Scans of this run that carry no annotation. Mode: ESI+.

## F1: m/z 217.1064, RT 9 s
198.9663|28.0%  173.0945|58.9%  155.1185|18.6%  155.0820|58.8%  111.1216|36.7%  111.0511|60.2%  101.9530|25.1%  89.0644|58.7%  83.0560|54.4%  71.9374|16.9%  69.0739|100.0%  57.0756|18.8%  55.0597|62.7%  41.0447|35.0%

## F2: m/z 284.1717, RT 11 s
239.1681|48.3%  158.9105|49.2%  133.0932|72.0%  101.9566|7.9%  89.0651|73.6%  84.9697|14.4%  81.0787|21.1%  73.0348|100.0%  72.0845|26.5%  46.0704|34.4%  45.0377|44.5%  43.0214|5.1%

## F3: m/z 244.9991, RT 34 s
199.0009|14.9%  198.9386|39.7%  185.9608|52.8%  185.9104|16.8%  184.9609|85.0%  182.9643|22.6%  154.9641|47.1%  141.9719|15.7%  140.9696|45.9%  111.9604|48.4%  110.9599|91.3%  108.9612|49.6%  84.9604|100.0%  68.9838|16.1%

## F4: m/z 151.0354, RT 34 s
114.9890|3.3%  110.0087|35.2%  96.9915|5.1%  86.9934|3.5%  82.0147|4.1%  68.9836|100.0%  66.0206|22.3%

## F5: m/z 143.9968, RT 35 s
84.9603|100.0%  71.9527|13.6%  56.9660|2.5%  40.9734|14.0%

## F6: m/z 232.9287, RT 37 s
214.9154|29.1%  214.2518|4.8%  186.9212|5.8%  170.9274|21.4%  158.9279|10.5%  140.9161|100.0%  112.9228|5.6%  96.9269|41.3%  84.9595|68.8%  56.9671|2.2%

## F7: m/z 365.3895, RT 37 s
344.8825|21.2%  344.8675|4.1%  214.9170|100.0%  170.9280|20.7%  142.9182|3.9%  140.9153|41.2%  96.9249|2.1%  84.9608|19.1%

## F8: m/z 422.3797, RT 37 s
344.8803|31.5%  328.8987|8.7%  214.9180|100.0%  198.9393|9.0%  170.9273|25.0%  140.9176|19.4%

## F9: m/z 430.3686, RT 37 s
384.8495|3.6%  344.8738|32.4%  282.9087|3.1%  232.9319|5.6%  214.9178|100.0%  186.9276|5.7%  170.9262|30.0%  140.9183|18.5%  84.9595|10.6%

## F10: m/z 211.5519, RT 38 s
201.0087|10.0%  182.9935|5.7%  158.9959|10.1%  124.9909|7.1%  110.9762|21.1%  98.9758|100.0%  97.0279|9.4%  85.0296|6.5%  84.9604|4.1%  73.0297|4.3%  71.9534|6.8%  69.0364|7.0%  68.9655|12.3%  56.9676|7.5%

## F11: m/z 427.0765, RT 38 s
427.0739|69.8%  381.0709|61.5%  321.0480|31.7%  261.0280|100.0%  243.0171|85.4%  201.0067|29.6%  182.9965|75.8%  170.9966|26.7%  158.9966|31.9%  143.0020|12.2%  140.9860|14.8%  124.9913|9.2%  110.9749|9.3%  98.9755|48.2%

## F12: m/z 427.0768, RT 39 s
427.0731|68.0%  381.0679|55.6%  321.0517|22.9%  261.0286|100.0%  243.0183|63.2%  201.0083|28.5%  182.9964|66.5%  170.9967|22.4%  158.9968|24.7%  143.0027|11.5%  140.9864|10.3%  124.9916|6.8%  110.9752|10.4%  98.9756|39.8%

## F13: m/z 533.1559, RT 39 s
533.1491|6.5%  441.0897|7.0%  381.0740|21.5%  362.0956|100.0%  321.0521|6.4%  281.0708|38.5%  272.0657|20.2%  261.0291|12.6%  219.0178|9.6%  200.0458|6.9%  191.0392|14.2%  182.9979|6.4%  182.0338|10.4%  85.0284|6.9%

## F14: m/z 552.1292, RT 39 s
552.1290|100.0%  492.1077|12.7%  381.0712|79.2%  321.0455|18.5%  300.0460|21.8%  291.0394|46.6%  270.0357|38.0%  240.0209|32.8%  231.0172|22.5%  210.0115|25.7%  201.0054|16.7%  180.0006|60.8%  170.9987|9.1%  149.9900|22.0%

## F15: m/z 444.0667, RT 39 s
444.0654|100.0%  381.0692|28.9%  321.0453|17.8%  282.0117|24.2%  261.0266|58.8%  243.0167|55.1%  201.0054|23.8%  182.9958|37.9%  170.9950|21.1%  158.9957|46.8%  143.0011|8.1%  140.9848|6.9%  110.9743|8.6%  98.9749|37.7%

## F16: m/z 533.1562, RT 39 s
441.0907|9.0%  381.0736|23.1%  362.0958|100.0%  281.0689|36.8%  279.0386|6.2%  272.0631|19.9%  261.0269|15.2%  243.0194|8.2%  219.0167|6.9%  201.0073|8.6%  191.0382|23.1%  182.0325|13.6%  158.9951|12.3%  85.0285|8.2%

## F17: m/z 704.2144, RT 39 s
533.6591|14.4%  533.1512|35.6%  381.0618|13.5%  362.0938|100.0%  361.1512|2.9%  360.1759|4.0%  321.0591|5.0%  281.0695|20.8%  272.0652|13.0%  263.0602|2.7%  261.0289|5.8%  191.0391|7.3%  182.0350|6.9%  85.0283|2.0%

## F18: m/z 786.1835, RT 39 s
786.1783|32.0%  723.1843|13.9%  444.0648|100.0%  441.0869|3.4%  381.0707|10.4%  365.1077|6.4%  321.0500|3.4%  282.0145|4.8%  261.0278|9.2%  243.0172|4.3%

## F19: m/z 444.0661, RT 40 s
444.0655|100.0%  381.0731|23.2%  321.0506|9.3%  282.0136|26.5%  261.0279|57.6%  243.0177|51.9%  201.0076|24.2%  182.9959|35.8%  170.9957|16.0%  158.9957|43.4%  143.0011|6.3%  140.9850|7.5%  110.9752|5.6%  98.9755|34.8%

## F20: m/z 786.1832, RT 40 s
786.1783|28.7%  723.1872|12.9%  445.0748|2.0%  444.0656|100.0%  441.0965|4.1%  381.0697|9.2%  365.1031|7.8%  321.0500|3.8%  282.0137|6.4%  261.0288|9.9%  243.0185|3.5%

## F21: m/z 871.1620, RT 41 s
871.1558|32.5%  808.1785|20.5%  808.1453|18.1%  745.1592|4.7%  688.1219|4.6%  529.1666|12.3%  529.0452|70.8%  528.1672|8.3%  527.1672|12.0%  466.0488|100.0%  444.0590|6.4%  365.1059|67.7%  346.0130|5.4%  243.9768|5.4%

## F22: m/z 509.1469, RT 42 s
509.1523|100.0%  403.1319|41.8%  403.1010|3.8%  381.0617|11.1%  291.0753|12.9%  200.9975|5.4%  182.9965|10.2%  170.9949|4.9%  138.0501|6.7%  85.0262|8.7%

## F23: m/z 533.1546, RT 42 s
381.0667|27.2%  362.1028|100.0%  281.0751|46.5%  281.0660|18.2%  272.0745|20.4%  261.0236|35.1%  243.0167|89.4%  213.0104|18.1%  200.0474|17.5%  191.0434|30.0%  182.0335|27.1%  170.9912|20.3%  158.9940|43.0%  85.0314|22.9%

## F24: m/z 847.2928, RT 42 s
506.1761|16.8%  365.0980|23.9%  362.0998|9.5%  343.1179|6.2%  325.1141|100.0%  289.0906|17.0%  204.0871|21.3%  163.0595|55.0%  145.0536|6.0%  145.0460|19.9%  127.0385|5.6%  109.0261|10.4%  99.0473|3.3%  85.0294|9.2%

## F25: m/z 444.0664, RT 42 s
444.0665|100.0%  381.0670|29.5%  321.0476|19.3%  282.0151|20.3%  261.0285|53.8%  243.0171|34.5%  201.0057|22.9%  182.9967|38.7%  170.9943|19.6%  158.9961|42.4%  143.0017|9.3%  140.9866|8.4%  124.9931|7.8%  98.9745|38.6%

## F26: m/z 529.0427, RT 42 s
466.0516|51.8%  444.0786|5.9%  444.0691|7.1%  381.0793|4.4%  365.1044|100.0%  346.0054|19.3%  285.9890|13.7%  243.9703|10.1%  243.0198|3.5%  203.0492|8.8%  183.9527|19.7%  180.9658|5.3%  113.0013|3.6%  98.9750|3.3%

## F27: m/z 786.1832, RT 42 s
786.1826|24.9%  723.1923|9.0%  723.1570|2.6%  444.0669|100.0%  441.0927|9.2%  381.0728|12.5%  365.1379|3.0%  365.1071|7.3%  321.0490|8.1%  282.0109|6.0%  261.0265|11.7%  243.0176|4.6%

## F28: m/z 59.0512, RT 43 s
53.0032|5.9%  43.9940|6.8%  43.0203|100.0%  42.0140|19.9%  41.0411|6.5%

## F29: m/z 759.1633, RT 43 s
759.1574|31.7%  723.1776|100.0%  441.0860|33.8%  417.0442|53.4%  381.0721|32.0%  365.1140|5.4%  321.0431|12.6%  279.0272|9.4%  261.0415|3.4%  261.0232|12.4%  243.0274|3.3%  243.0160|7.1%  182.9968|3.8%  145.0486|4.2%

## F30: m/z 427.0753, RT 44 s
427.0794|55.0%  381.0735|100.0%  321.0536|14.1%  303.0261|10.3%  261.0275|90.5%  243.0166|86.0%  201.0065|25.1%  182.9958|57.3%  170.9996|16.8%  158.9958|22.4%  143.0038|16.5%  124.9974|11.0%  110.9747|10.4%  98.9758|22.6%

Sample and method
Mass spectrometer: TripleTOF 5600
Sample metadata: run type: pooled QC; method: positive mode, TripleTOF 5600
Data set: Nitrogen deposition soil samples
Repository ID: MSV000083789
